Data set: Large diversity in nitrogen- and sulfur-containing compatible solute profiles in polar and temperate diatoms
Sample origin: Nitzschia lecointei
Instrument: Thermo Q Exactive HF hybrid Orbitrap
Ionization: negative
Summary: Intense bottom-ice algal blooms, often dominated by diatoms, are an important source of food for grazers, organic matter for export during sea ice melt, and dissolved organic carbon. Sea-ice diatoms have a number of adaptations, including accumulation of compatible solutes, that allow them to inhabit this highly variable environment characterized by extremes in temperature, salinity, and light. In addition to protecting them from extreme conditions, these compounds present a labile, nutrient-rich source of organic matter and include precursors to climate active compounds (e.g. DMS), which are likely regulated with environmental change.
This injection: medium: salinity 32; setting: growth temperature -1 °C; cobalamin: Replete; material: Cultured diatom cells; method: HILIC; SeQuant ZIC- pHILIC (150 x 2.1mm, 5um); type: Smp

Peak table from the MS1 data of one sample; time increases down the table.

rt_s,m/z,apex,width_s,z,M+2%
544,164.034,3.4e4,9,-,-
545,311.169,5.5e4,15,-,-
546,105.018,1.6e5,25,-,-
546,110.925,1.4e5,21,-,-
546,128.899,3.5e4,10,-,-
547,142.972,2.2e5,25,-,-
547,89.969,1.7e5,25,-,-
547,125.899,5.6e4,9,-,-
548,146.866,1.3e5,40,-,-
548,106.922,5.5e4,16,-,-
549,125.945,7.1e4,24,-,-
549,125.899,5.5e4,6,-,-
549,180.859,4.5e4,16,-,-
549,329.483,4.2e4,6,-,-
549,140.975,2.4e5,20,-,-
549,195.976,2.0e5,19,-,-
549,197.973,1.2e5,22,-,-
549,61.017,9.9e4,15,-,-
549,250.976,6.2e4,5,-,-
549,61.009,4.6e4,12,-,-
549,464.987,4.2e4,7,-,-
549,694.002,4.1e4,5,-,-
549,148.952,4.0e4,11,-,-
549,99.969,3.9e4,8,-,-
550,74.939,2.7e5,31,-,-
550,193.979,1.7e5,29,-,-
550,123.948,8.6e4,26,-,-
550,144.969,8.1e4,24,-,-
550,137.940,5.4e4,19,-,-
550,98.973,5.1e4,25,-,-
552,79.956,5.7e5,5,-,-
552,155.016,4.6e5,4,-,-
552,87.971,2.5e5,27,-,-
552,93.020,7.0e4,8,-,-
553,60.008,5.5e5,5,-,-
553,386.103,5.1e4,14,-,-
553,191.991,4.9e4,5,-,-
553,228.070,3.9e4,10,-,-
553,255.171,3.6e4,5,-,-
554,94.924,7.1e5,13,-,-
